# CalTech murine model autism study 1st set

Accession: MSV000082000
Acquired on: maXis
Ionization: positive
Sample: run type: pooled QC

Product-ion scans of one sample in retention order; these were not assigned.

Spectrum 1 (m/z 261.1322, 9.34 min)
big peaks (> 20 %): [261.1311]
mid-size peaks (5–20 %): [80.9478, 83.0827, 87.0393, 125.0327, 133.0622, 135.0012, 149.0811, 159.0109, 175.0517, 175.0916, 181.0690, 192.9146, 203.0723, 203.9980, 214.0039, 230.8601, 233.8837, 233.9081, 237.0315, 237.8902, 238.0423, 257.9752, 258.8378]

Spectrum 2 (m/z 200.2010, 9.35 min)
big peaks (> 20 %): [175.9912, 200.1981]
mid-size peaks (5–20 %): [97.0660, 114.9580, 114.9822, 115.1132, 117.9309, 117.9571, 129.0706, 141.9927, 143.0824, 145.9354, 154.9709, 157.9711, 158.0857, 158.9658, 158.9917, 159.9549, 159.9795, 160.9613, 176.9944, 177.0238, 177.9853, 178.9534, 193.9986, 195.0155, 195.9616, 197.8782]

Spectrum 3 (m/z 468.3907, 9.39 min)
big peaks (> 20 %): [89.0606, 133.0875, 283.1743, 451.3561, 452.3595, 468.3933]
mid-size peaks (5–20 %): [95.0725, 127.0614, 134.0935, 173.1039, 177.1103, 178.0879, 211.9158, 216.0350, 218.9086, 255.0803, 284.1612, 285.1852, 294.8313, 347.7852, 349.0252, 362.7194, 378.9650, 385.1784, 418.3335, 430.7084, 441.4702, 446.9689]

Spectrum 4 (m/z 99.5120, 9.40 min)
big peaks (> 20 %): [77.9966, 87.0054, 89.0166, 96.0099, 97.0092]
mid-size peaks (5–20 %): [78.9984, 88.0047, 88.0257, 90.9466]

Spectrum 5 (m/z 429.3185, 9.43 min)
big peaks (> 20 %): [429.3176]
mid-size peaks (5–20 %): [103.0012, 116.0688, 278.8629, 287.9740, 300.9513, 344.9035, 368.7638, 396.2844, 404.9899]
small peaks (≤ 5 %): [135.0017, 144.0954, 144.9660, 159.0047, 162.9807, 167.0347, 206.8505, 212.0995, 218.9335, 230.1847, 248.7813, 284.8828, 307.8941, 324.0496, 332.7208, 338.9699, 363.8591, 397.8807]

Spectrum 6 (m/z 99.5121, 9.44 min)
big peaks (> 20 %): [87.0065, 88.0035, 88.9155, 88.9972, 95.0053, 96.0071, 97.0111, 98.0080]

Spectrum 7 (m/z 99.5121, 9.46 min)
big peaks (> 20 %): [87.0029, 88.0040, 96.0148, 97.0092]
mid-size peaks (5–20 %): [74.9369, 77.9977, 95.9998, 98.0117]

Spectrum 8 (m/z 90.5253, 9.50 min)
big peaks (> 20 %): [77.9996, 87.0038, 88.0221]
mid-size peaks (5–20 %): [78.9973]

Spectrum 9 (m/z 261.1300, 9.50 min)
big peaks (> 20 %): [209.9988, 261.1303]
mid-size peaks (5–20 %): [135.0024, 172.9769, 184.8876, 189.0476, 201.1035, 214.9515, 218.9158, 220.8659, 256.8914]

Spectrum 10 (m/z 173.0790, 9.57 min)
big peaks (> 20 %): [130.9324, 131.9295, 149.9401, 151.9410, 173.0794]
mid-size peaks (5–20 %): [83.0093, 126.9651, 127.1478, 128.1429, 130.0539, 130.1238, 132.0813, 149.9591, 153.0498, 153.9424, 162.0328]

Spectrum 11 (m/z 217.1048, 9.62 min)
big peaks (> 20 %): [133.9300, 217.1041]
mid-size peaks (5–20 %): [135.9283, 137.1344, 151.9427, 174.9609, 192.9819]
small peaks (≤ 5 %): [80.9476, 97.9928, 115.9649, 135.9693, 139.9984, 142.1190, 153.9367, 156.9593, 158.0113, 161.0213, 169.9483, 170.9779, 171.9456, 174.9108, 176.0224, 179.0106, 193.9450, 195.0168, 205.0493, 205.9664, 214.9360]

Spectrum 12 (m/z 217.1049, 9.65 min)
big peaks (> 20 %): [217.1039]
mid-size peaks (5–20 %): [117.0671, 128.9858, 135.9224, 149.0846, 151.9371, 151.9812, 153.9384, 158.9329, 158.9568, 170.1158, 171.9194, 174.9594, 176.9567, 177.9564, 179.0160, 190.0173, 191.9635, 192.9650, 197.0151, 214.0066]
small peaks (≤ 5 %): [133.9288, 173.0806, 174.9396, 182.9732]

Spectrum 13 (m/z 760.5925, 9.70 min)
big peaks (> 20 %): [184.0730, 758.5750]
mid-size peaks (5–20 %): [185.0788, 538.8571]
small peaks (≤ 5 %): [98.9843, 123.0533, 123.1199, 124.9997, 230.8724, 286.9330, 326.8295, 335.1959, 343.1912, 360.9669, 370.7568, 385.1780, 394.8847, 401.1060, 433.7913, 440.9059, 443.8043, 489.7690, 524.7133, 558.6106, 592.4037, 677.6714, 693.9838, 723.2248]

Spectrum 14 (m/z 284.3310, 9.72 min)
big peaks (> 20 %): [284.3288]
mid-size peaks (5–20 %): [117.0677, 154.9700, 184.8870, 196.9909, 204.9778, 215.8907, 224.9313, 234.8958, 239.0319, 244.0000, 244.9560, 249.9563, 259.8958, 261.8863, 275.9410, 281.9456]
small peaks (≤ 5 %): [82.9419, 195.9323, 210.0571, 220.9435, 243.8923]

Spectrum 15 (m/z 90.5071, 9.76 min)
big peaks (> 20 %): [77.9976, 79.0173, 87.0047, 88.0047, 88.0234]
mid-size peaks (5–20 %): [78.9921, 82.9964, 86.9750]

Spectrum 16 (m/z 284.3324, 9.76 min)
big peaks (> 20 %): [284.3299]
mid-size peaks (5–20 %): [107.9643, 148.0349, 190.8701, 190.9840, 192.8742, 212.1257, 218.8720, 219.8707, 220.8653, 223.8900, 230.8602, 233.9026, 234.0594, 242.1528, 242.8918, 243.8916, 244.9958, 251.1805, 253.8526, 259.8897, 263.0431, 279.9044]
small peaks (≤ 5 %): [144.9915, 216.8902, 231.8978, 269.9163, 279.9709]

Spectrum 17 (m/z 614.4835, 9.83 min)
big peaks (> 20 %): [89.0602, 133.0864, 415.2554, 614.4875]
mid-size peaks (5–20 %): [107.0659, 134.0845, 177.1024, 188.9759, 264.2738, 269.9450, 283.1752, 327.1988, 349.9874, 355.0651, 366.3805, 418.7430, 436.4897, 454.9350, 463.0579, 464.0860, 464.4670, 521.6125, 582.1834, 592.8531, 596.1019, 599.4506, 611.3332, 612.3463]

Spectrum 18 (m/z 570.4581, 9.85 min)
big peaks (> 20 %): [89.0589, 133.0842, 371.2277, 570.4557]
mid-size peaks (5–20 %): [91.0634, 177.1093, 205.1527, 228.9084, 239.1461, 250.9154, 259.8885, 265.1691, 327.2030, 342.2695, 350.7243, 372.2251, 377.9146, 385.1815, 387.2598, 398.9033, 414.9942, 421.7873, 449.9854, 470.2178, 510.8764, 539.5076, 553.4398, 554.4512]

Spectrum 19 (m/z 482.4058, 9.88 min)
big peaks (> 20 %): [133.0858, 283.1750, 465.3811, 482.4065]
mid-size peaks (5–20 %): [89.0588, 90.0653, 177.1145, 284.1758, 420.7899]
small peaks (≤ 5 %): [80.9498, 160.9102, 197.1171, 201.9215, 210.9680, 234.0787, 337.1959, 338.9920, 345.8813, 367.8653, 369.7780, 417.8118, 418.8362, 427.0472, 432.8079, 435.3879, 441.8396, 480.3633, 480.5577]

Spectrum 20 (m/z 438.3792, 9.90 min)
big peaks (> 20 %): [239.1471, 240.1492, 421.3546]
mid-size peaks (5–20 %): [89.0590, 133.0847, 146.8398, 177.1118, 195.1200, 237.9450, 241.1451, 264.9580, 315.2868, 316.9548, 337.2154, 353.8132, 379.1141, 390.1191, 422.3560]
small peaks (≤ 5 %): [137.1296, 141.1699, 151.0922, 188.8126, 228.9082, 244.9572, 253.8049, 373.8248, 394.2460, 436.7800]

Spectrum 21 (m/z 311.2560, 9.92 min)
big peaks (> 20 %): [311.2558]
mid-size peaks (5–20 %): [150.8198, 159.0079, 174.8827, 252.9619, 274.0877, 309.1211]
small peaks (≤ 5 %): [140.8744, 140.8985, 152.0682, 158.9014, 163.9085, 166.0240, 167.0317, 172.8749, 183.0068, 188.9065, 199.9275, 200.9332, 223.9077, 226.0661, 228.9690, 250.7985, 265.0872, 272.9847, 277.1867, 288.8449, 305.2098]

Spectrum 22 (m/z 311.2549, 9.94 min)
big peaks (> 20 %): [311.2558]
mid-size peaks (5–20 %): [203.0137, 217.1428, 233.9632, 309.1264]
small peaks (≤ 5 %): [111.1226, 127.9760, 158.8862, 158.9215, 167.0330, 176.9111, 189.0402, 208.8367, 240.9357, 241.0019, 242.2478, 242.9801, 255.0386, 293.0706]

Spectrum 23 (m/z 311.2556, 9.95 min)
big peaks (> 20 %): [311.2548]
mid-size peaks (5–20 %): [164.9177, 279.8299, 287.1103, 309.1308]
small peaks (≤ 5 %): [80.9498, 112.0346, 137.9832, 142.1551, 167.0312, 171.1757, 174.8879, 176.9160, 184.8928, 197.1548, 199.9419, 210.9830, 212.8639, 215.9945, 220.9970, 228.0285, 233.9855, 235.9522, 249.9368, 263.9474, 268.9498, 288.9590, 295.2348]

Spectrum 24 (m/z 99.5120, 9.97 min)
big peaks (> 20 %): [88.0043, 96.0072, 97.0083]
mid-size peaks (5–20 %): [87.0015]

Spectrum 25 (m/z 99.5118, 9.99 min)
big peaks (> 20 %): [77.9980, 96.0096, 97.0094]
mid-size peaks (5–20 %): [87.0017, 91.9873]

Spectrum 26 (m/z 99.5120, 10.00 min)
big peaks (> 20 %): [74.9361, 78.0005, 78.9957, 87.0036, 88.0042, 97.0109]

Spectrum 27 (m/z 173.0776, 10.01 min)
big peaks (> 20 %): [173.0794]
mid-size peaks (5–20 %): [125.9620, 131.9322, 133.9274, 149.9363, 149.9642, 155.9841, 160.9387]

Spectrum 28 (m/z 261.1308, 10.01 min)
big peaks (> 20 %): [261.1297]
mid-size peaks (5–20 %): [98.9846, 123.0528, 146.9056, 157.8958, 165.0877, 173.0477, 174.0964, 187.9647, 214.8820, 218.9600, 220.0053, 220.9658, 221.8584, 228.8970, 233.9012, 246.0538, 246.9845, 254.9302]
small peaks (≤ 5 %): [135.0037, 222.8683, 236.9581]

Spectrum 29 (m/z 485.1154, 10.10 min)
big peaks (> 20 %): [485.1139]
mid-size peaks (5–20 %): [135.0027, 223.0335, 223.0549, 224.0486, 225.0578, 229.8670, 313.1092, 364.9136, 375.1667, 420.8166, 424.1465, 428.8842, 476.2068]
small peaks (≤ 5 %): [152.9957, 224.0714, 231.9422, 259.9766, 263.0427, 281.9841, 302.9043, 312.9320, 372.7773, 373.1083, 401.4267, 412.0547, 482.6793, 483.2061]

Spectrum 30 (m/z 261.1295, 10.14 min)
big peaks (> 20 %): [259.2966, 261.1317]
mid-size peaks (5–20 %): [95.0467, 135.0033, 160.1157, 166.9670, 172.1004, 189.8612, 193.0325, 218.9925, 219.0971, 220.1669, 241.8752, 246.8591, 254.8649]

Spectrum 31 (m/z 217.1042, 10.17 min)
big peaks (> 20 %): [217.1039]
mid-size peaks (5–20 %): [133.9288, 170.9877, 174.9510, 184.0656, 197.7626]
small peaks (≤ 5 %): [80.9485, 133.9026, 133.9563, 150.1010, 174.8953, 174.9848, 176.9608, 184.1089, 192.9789, 194.9625, 210.8914]

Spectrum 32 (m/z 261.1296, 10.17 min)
big peaks (> 20 %): [261.1282]
mid-size peaks (5–20 %): [131.9487, 133.0668, 142.0669, 153.9667, 175.9960, 196.9202, 196.9814, 198.8896, 207.8769, 218.9917, 239.8067]

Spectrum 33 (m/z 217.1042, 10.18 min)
big peaks (> 20 %): [217.1058]
mid-size peaks (5–20 %): [80.9481, 133.9296, 135.9237, 151.9387, 174.9534, 176.9316, 192.9663, 201.0984]
small peaks (≤ 5 %): [97.9872, 115.9677, 134.9279, 148.9341, 169.9501, 175.9504, 176.1117, 176.9023, 177.9918, 178.0131, 188.9873, 190.1167, 194.9880, 210.8858]

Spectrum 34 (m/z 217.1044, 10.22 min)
big peaks (> 20 %): [217.1055]
mid-size peaks (5–20 %): [133.9316, 135.9270, 139.1233, 151.9411, 174.8361, 174.9561, 176.9992, 194.9910]
small peaks (≤ 5 %): [115.9647, 116.9725, 133.9740, 134.9632, 144.0540, 152.9722, 153.9350, 156.8850, 162.0698, 175.9602, 176.9511, 193.9981]

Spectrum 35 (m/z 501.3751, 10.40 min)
big peaks (> 20 %): [501.3749]
mid-size peaks (5–20 %): [117.0153, 185.8912, 199.9883, 202.9570, 247.1764, 255.0485, 260.9462, 274.8673, 276.9322, 288.8947, 293.8560, 313.7510, 314.7419, 324.8092, 343.1835, 360.1861, 362.1719, 396.0113, 464.9341, 469.7551, 476.0017]
small peaks (≤ 5 %): [195.0119, 202.8469, 310.3712, 338.8959, 361.1720, 499.3618]

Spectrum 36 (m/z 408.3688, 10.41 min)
big peaks (> 20 %): [89.0590, 195.1227, 391.3465]
mid-size peaks (5–20 %): [133.0870, 151.0945, 376.8966, 391.3114]
small peaks (≤ 5 %): [87.0434, 134.0865, 168.0407, 196.1312, 209.8901, 212.9886, 244.0779, 244.9002, 258.0432, 280.8943, 326.8049, 333.0873, 334.1446, 336.7914, 337.9243, 337.9529, 339.8245, 341.1617, 347.2737, 353.1841, 382.9724]

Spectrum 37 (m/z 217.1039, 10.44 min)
big peaks (> 20 %): [153.9341, 217.1047]
mid-size peaks (5–20 %): [80.9486, 135.9263, 151.9397, 174.9564, 175.0488, 195.9923, 200.9621, 210.8823]
small peaks (≤ 5 %): [133.9302]

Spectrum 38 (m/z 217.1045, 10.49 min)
big peaks (> 20 %): [217.1051]
mid-size peaks (5–20 %): [133.9282, 134.9247, 135.9243, 151.9381, 174.9582, 176.9577, 177.9599, 207.1358]
small peaks (≤ 5 %): [80.9473, 149.0187, 152.9728, 153.1281, 153.9386, 155.0689, 158.0104, 159.0888, 161.0265, 170.9901, 175.9591, 175.9835, 188.8526, 193.9813, 194.9649, 194.9909, 215.0838]

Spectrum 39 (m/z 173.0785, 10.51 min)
big peaks (> 20 %): [173.0794]
mid-size peaks (5–20 %): [130.0592, 131.0279, 133.9283, 138.9643, 149.9569, 154.9641]

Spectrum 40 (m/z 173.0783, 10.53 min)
big peaks (> 20 %): [173.0799]
mid-size peaks (5–20 %): [128.9893, 131.9350, 132.0056, 132.9625, 133.9333, 136.9596, 148.9766, 150.9388, 153.9552, 154.9623]
small peaks (≤ 5 %): [130.0583, 142.9562, 150.9701]

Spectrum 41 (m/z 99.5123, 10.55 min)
big peaks (> 20 %): [78.9996, 88.0042, 91.0077, 92.9489, 97.0073, 98.0051]

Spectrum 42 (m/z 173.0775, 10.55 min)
big peaks (> 20 %): [173.0788]
mid-size peaks (5–20 %): [95.0844, 104.9946, 128.1056, 130.0607, 131.9311, 133.9260, 149.9411, 151.9385, 155.9707, 156.9808, 157.0936, 167.9638]

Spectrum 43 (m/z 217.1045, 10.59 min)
big peaks (> 20 %): [217.1045]
mid-size peaks (5–20 %): [136.9225, 153.9361, 158.9374, 159.0033, 161.9678, 165.9939, 173.1118, 174.9570, 176.9452, 187.0838, 189.8698, 193.9110, 194.9821, 195.0282, 197.0204, 211.0339]
small peaks (≤ 5 %): [74.9240, 124.0924, 133.9311, 194.0568]

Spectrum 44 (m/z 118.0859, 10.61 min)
big peaks (> 20 %): [118.0855]
mid-size peaks (5–20 %): [116.9712, 118.0509]
small peaks (≤ 5 %): [117.9599, 118.1237]

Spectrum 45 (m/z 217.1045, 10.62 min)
big peaks (> 20 %): [217.1056]
mid-size peaks (5–20 %): [133.9354, 133.9756, 135.9311, 151.9415, 157.8915, 174.9580, 176.9497, 176.9657, 192.8571, 192.8763, 192.9849]
small peaks (≤ 5 %): [98.9732, 161.0893, 201.0887]

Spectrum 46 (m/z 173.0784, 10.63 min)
big peaks (> 20 %): [173.0777]
mid-size peaks (5–20 %): [130.0535, 131.9251, 133.9299, 149.9591, 151.9418, 154.9699]

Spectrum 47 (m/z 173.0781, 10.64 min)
big peaks (> 20 %): [173.0786]
mid-size peaks (5–20 %): [130.0637, 130.9319, 151.9407]
small peaks (≤ 5 %): [131.9317]

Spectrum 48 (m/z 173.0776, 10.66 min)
big peaks (> 20 %): [130.0599, 173.0787]
mid-size peaks (5–20 %): [102.9502, 131.0301, 131.9496, 133.9305, 149.9573, 161.9689, 167.9691]

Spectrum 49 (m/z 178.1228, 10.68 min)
big peaks (> 20 %): [178.1236]
mid-size peaks (5–20 %): [91.0508, 119.0515, 135.9266, 144.9803, 153.9351]
small peaks (≤ 5 %): [80.9476, 132.0625, 151.0414, 155.9350, 170.9849, 171.9444]

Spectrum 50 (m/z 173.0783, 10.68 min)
big peaks (> 20 %): [173.0784]
mid-size peaks (5–20 %): [113.9528, 119.9499, 125.9638, 126.9728, 131.0129, 133.9144, 149.9409, 149.9588, 150.0155, 151.9368, 153.9637, 158.0828]

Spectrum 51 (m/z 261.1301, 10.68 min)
big peaks (> 20 %): [261.1324]
mid-size peaks (5–20 %): [107.0349, 117.9620, 131.9934, 141.9840, 176.0811, 201.0917, 219.9650, 221.9142, 224.9651, 235.9886, 244.1158, 249.9590]
small peaks (≤ 5 %): [132.9667, 204.0007]
